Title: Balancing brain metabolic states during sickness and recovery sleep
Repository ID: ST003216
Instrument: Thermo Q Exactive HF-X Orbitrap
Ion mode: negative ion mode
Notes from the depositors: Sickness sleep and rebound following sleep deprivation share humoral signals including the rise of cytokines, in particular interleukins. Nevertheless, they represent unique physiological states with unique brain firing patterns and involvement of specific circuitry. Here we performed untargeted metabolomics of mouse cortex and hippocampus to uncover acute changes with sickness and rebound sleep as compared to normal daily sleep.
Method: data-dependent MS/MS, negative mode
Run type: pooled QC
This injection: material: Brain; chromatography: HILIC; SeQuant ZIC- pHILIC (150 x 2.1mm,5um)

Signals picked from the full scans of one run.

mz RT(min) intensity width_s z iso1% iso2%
129.092 10.71 2.8e6 6 - - -
73.029 10.71 2.3e6 7 - - -
209.030 10.73 1.0e6 10 - - -
184.985 10.73 8.3e5 3 - - -
314.890 10.73 5.0e5 30 - - -
128.035 10.74 4.8e6 4 - - -
434.986 10.74 2.1e6 8 1 8 3
403.008 10.74 1.9e6 4 1 10 -
165.040 10.74 1.5e6 8 - - -
401.060 10.74 1.1e6 4 1 11 -
563.113 10.74 8.3e5 4 - - -
234.923 10.74 7.5e5 8 - - -
284.911 10.74 6.8e5 7 1 13 -
86.975 10.76 5.1e6 3 - - -
285.073 10.76 5.0e6 6 1 11 -
84.009 10.76 2.0e6 39 - - -
392.877 10.76 6.6e5 14 - - -
374.866 10.76 6.2e5 4 - - -
372.902 10.76 5.6e5 4 - - -
121.029 10.77 4.5e6 18 - - -
138.019 10.77 4.5e6 32 - - -
726.795 10.77 1.6e6 3 - - -
158.950 10.77 6.9e5 3 - - -
550.830 10.77 4.8e5 6 - - -
479.047 10.78 5.4e6 6 1 14 -
175.632 10.78 1.2e6 2 - - -
130.033 10.78 8.9e5 5 - - -
184.985 10.80 2.9e6 8 - - -
156.375 10.80 8.3e5 2 - - -
351.311 10.81 1.7e6 9 - - -
450.846 10.81 8.3e5 16 - - -
350.972 10.82 1.5e6 4 - - -
78.964 10.82 7.5e5 5 - - -
360.949 10.83 5.8e6 5 - - -
350.866 10.83 2.4e6 4 - - -
156.375 10.83 2.0e6 7 - - -
349.015 10.83 1.6e6 11 - - -
350.933 10.85 3.8e6 13 - - -
138.935 10.85 2.6e6 13 - - -
350.904 10.85 2.1e6 6 - - -
